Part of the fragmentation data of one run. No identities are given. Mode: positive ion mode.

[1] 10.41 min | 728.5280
very strong [60-100%]: 601.5204
strong [25-60%]: 602.5211 599.4981 725.5013 148.9984
medium [5-25%]: 603.5323 605.5493 600.5023 341.3035 183.0424 577.5135 726.5129 598.4866 95.0863 263.2385
weak [0-5%]: 604.5363 606.5526 267.2710 109.1016 576.5049 161.1315 339.2923 135.1182 261.2206 265.2557 724.4944 107.0857 335.2533 337.2761 149.1318 151.0009 123.1150 597.4871 578.5222 468.2541 121.1006

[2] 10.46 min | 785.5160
very strong [60-100%]: 184.0736
strong [25-60%]: 785.5132
medium [5-25%]: 601.5186 657.5812 575.5071 185.0783
weak [0-5%]: 597.4875 658.5807 576.5076 602.5215 603.5245 664.6118 261.2234 599.4943 533.3331 762.5095 659.6127 87.0446 763.0089 183.0400 124.9980 337.2733 397.3691 615.5292 598.4972 475.2844 121.1023 147.1221 600.5074 200.1148 317.2491 184.0226 239.2375 319.2628

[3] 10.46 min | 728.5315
very strong [60-100%]: 601.5194
strong [25-60%]: 599.4969 148.9979 725.5008 602.5244
medium [5-25%]: 600.5067 183.0419 603.5336 605.5512 577.5118 341.3050 598.4887 726.5096 121.1020 263.2375 267.2689 337.2731
weak [0-5%]: 261.2209 335.2551 95.0858 606.5526 167.0064 109.1003 265.2521 589.5238 339.2938 604.5333 201.0514 317.2423 601.4031 724.4922 578.5208 576.5016 149.1324 135.1157 151.0013

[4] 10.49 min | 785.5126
very strong [60-100%]: 184.0735 785.5134
medium [5-25%]: 657.5833 601.5148 575.5076 658.5862 185.0754
weak [0-5%]: 664.6252 597.4825 602.5245 598.4832 599.5043 475.2870 183.0411 763.0087 335.2607 99.0811 603.5288 397.3701 659.5900 707.4459 123.1183 762.5217 86.0975 87.0433 317.2497 417.2487 605.5530 615.5336 576.5147 649.4163 263.2412 261.2229 533.3259 418.2482 591.3856

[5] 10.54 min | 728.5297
very strong [60-100%]: 601.5198
strong [25-60%]: 599.4987 148.9980 725.5052 602.5251
medium [5-25%]: 603.5338 605.5483 577.5142 600.5066 726.5097 183.0420 261.2238 598.4901 341.3096 606.5498 95.0856
weak [0-5%]: 263.2347 150.9997 265.2555 337.2794 155.0116 339.2917 135.1150 469.2650 604.5367 121.1016 149.1348 150.0011 167.0121 137.1320 267.2677 107.0857 575.5079 724.4986 576.5027 335.2583

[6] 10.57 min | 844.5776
very strong [60-100%]: 844.5813
weak [0-5%]: 657.5823 575.5076 124.0889 576.4989 743.4703 659.5992 270.9092 524.2181 597.4831 679.4540 601.5148 157.1033 525.2137 796.4254 512.1903 658.5746 795.5379 146.0814 175.1360 715.6461 621.4150

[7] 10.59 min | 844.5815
very strong [60-100%]: 844.5822
medium [5-25%]: 575.5016
weak [0-5%]: 657.5807 524.2189 124.0869 270.9036 488.1989 658.5904 576.5098 117.0881 447.2815 597.4930 465.2477 564.3767 389.2594 525.2167 563.3881 157.1034 715.6711 186.1243 796.4394 797.4352 737.4937 621.4286 175.1326 679.4626 601.5261 659.6000

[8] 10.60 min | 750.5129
very strong [60-100%]: 148.9978 623.5029
strong [25-60%]: 747.4838
medium [5-25%]: 750.5145 601.5195 576.5099 624.5080 575.5046 621.4845 627.5373 167.0076 577.5196 748.5026 625.5165 465.2340 602.5215 606.5573 467.2531 605.5502 628.5439 622.4836 746.8483 183.0409 599.5097 337.2742 746.4891 469.2726
weak [0-5%]: 468.2516 603.5268 121.0979 747.8519 123.1174 109.1028 707.5286 313.2776 175.1486

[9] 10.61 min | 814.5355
very strong [60-100%]: 814.5326
medium [5-25%]: 575.4993 812.6202 686.6140 685.6107
weak [0-5%]: 184.0747 576.5092 687.6249 791.5375 475.2910 649.4177 745.4753 183.0428 684.5951 533.3227 707.4539 443.2499 688.6235 261.2198 338.2835 812.5497

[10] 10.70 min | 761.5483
very strong [60-100%]: 575.5035
strong [25-60%]: 576.5065
medium [5-25%]: 577.5167 184.0738 313.2743 239.2346 263.2383
weak [0-5%]: 95.0860 339.1634 183.0411 337.2747 578.5216 632.5351 148.9985 615.5270 637.5159 636.5989 109.1026 338.1769 337.1638 85.1027 758.0076 81.0700 421.2728 264.2376 119.0870 121.1006 320.2660 759.5011 638.5159 149.1346 575.4047 137.1335 314.2763 245.2204 71.0858

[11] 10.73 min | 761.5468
very strong [60-100%]: 575.5029
strong [25-60%]: 576.5067
medium [5-25%]: 577.5153 184.0743 263.2363 183.0424 339.1627
weak [0-5%]: 239.2355 578.5161 313.2772 148.9977 337.2724 109.1015 632.5374 637.5277 636.5886 340.1693 615.5339 95.0847 123.1189 337.1620 573.4865 121.1014 319.2595 421.2715 135.1177 155.0124 163.1465 264.2433 345.1564 201.0536 81.0700 579.5209

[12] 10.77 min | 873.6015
very strong [60-100%]: 873.6031
weak [0-5%]: 157.1040 679.4559 117.0924 685.6055 389.2621 506.3447 621.4225 447.2917 737.5108 738.5075 186.1243 622.4280 844.5707

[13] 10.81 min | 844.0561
very strong [60-100%]: 844.0568
weak [0-5%]: 575.5002 649.4140 475.2869 200.1210 707.4595 821.0519 533.3354 657.5791 841.5660 183.0418 650.4235 417.2410 591.3642 765.4881 823.5437 124.0849 820.5536 359.2001 577.5106 99.0788 576.5052 270.9073 716.6584 287.1909 476.2932 715.6532

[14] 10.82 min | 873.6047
very strong [60-100%]: 873.6029
weak [0-5%]: 575.5012 737.5052 679.4713 505.3382 843.5488 389.2498 680.4703 447.2914 686.6167

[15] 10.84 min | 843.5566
very strong [60-100%]: 843.5544
weak [0-5%]: 417.2456 87.0457 649.4168 533.3289 534.3273 820.5491 575.4986 591.3704 707.4506 475.2893 823.5381 841.5669 821.5634 270.9061 824.5353 650.4171 765.4979 124.0891 657.5840 821.0579 341.1951 200.1203 599.5032

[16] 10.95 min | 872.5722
very strong [60-100%]: 872.5747
weak [0-5%]: 475.2928 200.1216 707.4600 591.3705 649.4101 533.3271 765.4931 870.0898 417.2508 850.0656 157.1222 650.4277 87.0445 850.5838 99.0774 476.2970 849.5899 870.5947 823.5443

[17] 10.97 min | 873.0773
very strong [60-100%]: 873.0781
weak [0-5%]: 417.2492 533.3293 707.4504 475.2919 649.4138 870.5942 850.0797 823.5468 591.3741 157.1231 765.4963 203.1307 592.3800 200.1178 87.0455 229.1437 258.1593 824.5467 870.0947 99.0805 766.5040

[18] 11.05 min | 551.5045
very strong [60-100%]: 551.5049
medium [5-25%]: 239.2344 109.1020 85.1033 298.3208 95.0866 240.2430 549.3472

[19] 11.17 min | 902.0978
very strong [60-100%]: 902.0983
weak [0-5%]: 533.3325 591.3754 899.6199 707.4543 417.2421 649.4162 881.5755 823.5356 99.0815 475.2896 117.0912 765.4907 766.4999 87.0466 708.4586 878.5941 592.3725 533.2983 879.1003 899.1151 200.1273 882.5996 258.1630 360.2153 900.1379

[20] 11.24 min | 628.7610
very strong [60-100%]: 628.7618 494.5681
medium [5-25%]: 495.5698 625.3857 505.3360

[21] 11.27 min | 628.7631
very strong [60-100%]: 628.7579 494.5663
strong [25-60%]: 495.5688
medium [5-25%]: 496.5734 625.3878 625.3038

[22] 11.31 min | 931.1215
very strong [60-100%]: 931.1215
weak [0-5%]: 928.6454 707.4541 417.2486 591.3843 157.1215 359.2049 99.0794 115.0790 928.1483 117.0910 649.4053 533.3311 177.1214 765.4855 766.4979 447.2909 475.2945 708.4554 929.1519 101.0977 881.5956 203.1317 341.1959 534.3358 573.4886 823.5349

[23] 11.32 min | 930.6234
very strong [60-100%]: 930.6177
weak [0-5%]: 475.2857 649.4142 707.4628 765.4999 928.6311 533.3323 87.0452 591.3735 928.1481 881.5901 823.5378 417.2415 200.1213 99.0808 117.0903 824.5496 595.4731 341.1932

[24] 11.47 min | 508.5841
very strong [60-100%]: 508.5815
weak [0-5%]: 506.5629 254.2473

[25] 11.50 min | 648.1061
very strong [60-100%]: 648.1047
medium [5-25%]: 337.1047
weak [0-5%]: 264.2730 438.2917 447.2859

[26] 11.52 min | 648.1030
very strong [60-100%]: 648.1040
medium [5-25%]: 337.1070 632.4230
weak [0-5%]: 632.0887 389.2478 505.3458 447.2995 467.3148

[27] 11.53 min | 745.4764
very strong [60-100%]: 745.4757
strong [25-60%]: 148.9973 575.5016
medium [5-25%]: 623.5025 601.5216 603.5273 577.5211 467.2516 443.2545 301.2129 337.2769 576.5052 602.5262 489.2367 465.2382 325.2117 599.4886
weak [0-5%]: 621.4937 135.1176 624.4965 170.9785 183.0393 619.4675 625.5298 600.5104 491.2575 326.2190 743.4473

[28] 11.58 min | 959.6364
very strong [60-100%]: 959.6392
medium [5-25%]: 649.4190
weak [0-5%]: 765.4985 957.1545 200.1225 258.1619 823.5467 707.4589 957.6681

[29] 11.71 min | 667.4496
very strong [60-100%]: 667.4471
weak [0-5%]: 651.7665 652.1021 423.7497 665.5225 539.3544

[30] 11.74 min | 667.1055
very strong [60-100%]: 667.1044
weak [0-5%]: 651.7614 651.4258 652.1065 649.4200 652.4356 632.0891 665.5233 568.8658 409.2698

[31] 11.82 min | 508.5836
very strong [60-100%]: 508.5813
weak [0-5%]: 506.5637

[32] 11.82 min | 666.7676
very strong [60-100%]: 666.7681
medium [5-25%]: 496.2752 495.2629 607.3920 651.7677 551.3234 664.4620 467.3154 439.2010 328.1685 608.3882 438.2867 525.3466 552.3287

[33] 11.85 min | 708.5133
very strong [60-100%]: 663.4541 551.3279 607.3915
strong [25-60%]: 495.2664 608.3978 552.3318 664.4559 496.2663
medium [5-25%]: 439.2048 665.4632 609.3996 553.3372 705.4600 708.5055
weak [0-5%]: 579.5159

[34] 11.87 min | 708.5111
very strong [60-100%]: 551.3281 607.3917 663.4548 495.2664
strong [25-60%]: 608.3937 664.4587 552.3299 496.2702
medium [5-25%]: 439.2065 665.4656 609.4006 553.3441 708.5104 705.4589
weak [0-5%]: 440.2029 706.4688

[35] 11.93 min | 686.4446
very strong [60-100%]: 686.4496
medium [5-25%]: 670.7825
weak [0-5%]: 456.4250 87.0455 684.4380

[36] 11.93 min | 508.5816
very strong [60-100%]: 508.5822
medium [5-25%]: 506.5664

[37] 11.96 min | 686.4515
very strong [60-100%]: 686.4478
weak [0-5%]: 671.1125 475.2950 456.4218 670.7911

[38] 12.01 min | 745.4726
very strong [60-100%]: 745.4740
medium [5-25%]: 148.9978 623.4999 603.5365 467.2513 601.5148 489.2380 465.2323 325.2139
weak [0-5%]: 575.5074 301.2129 170.9787 624.5126 743.4471 443.2473 469.2714 468.2552 135.1175 625.5240 95.0873 302.2152 167.0080 619.4832 490.2320 621.4856 466.2256 604.5503 687.4693

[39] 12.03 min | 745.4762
very strong [60-100%]: 745.4745
medium [5-25%]: 148.9972 603.5312 301.2112 489.2343 623.4981 601.5181 467.2550 325.2135 465.2363 443.2498 621.4857 170.9792 625.5234
weak [0-5%]: 604.5376 327.2256 624.5120 575.5029 743.4603 466.2446 490.2389 167.0072 468.2534 599.5139 155.0092 263.2407 622.4999 605.5490

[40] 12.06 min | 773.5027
very strong [60-100%]: 773.5059
strong [25-60%]: 771.4908
medium [5-25%]: 467.2567 489.2283 329.2422 493.2706 170.9762
weak [0-5%]: 603.5359 471.2827 604.5430 325.2060 490.2434 721.4835 148.9968

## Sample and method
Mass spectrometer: maXis
Sample: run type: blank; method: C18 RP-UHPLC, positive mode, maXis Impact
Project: GFOP - Food - Plate12 fruit vegetable
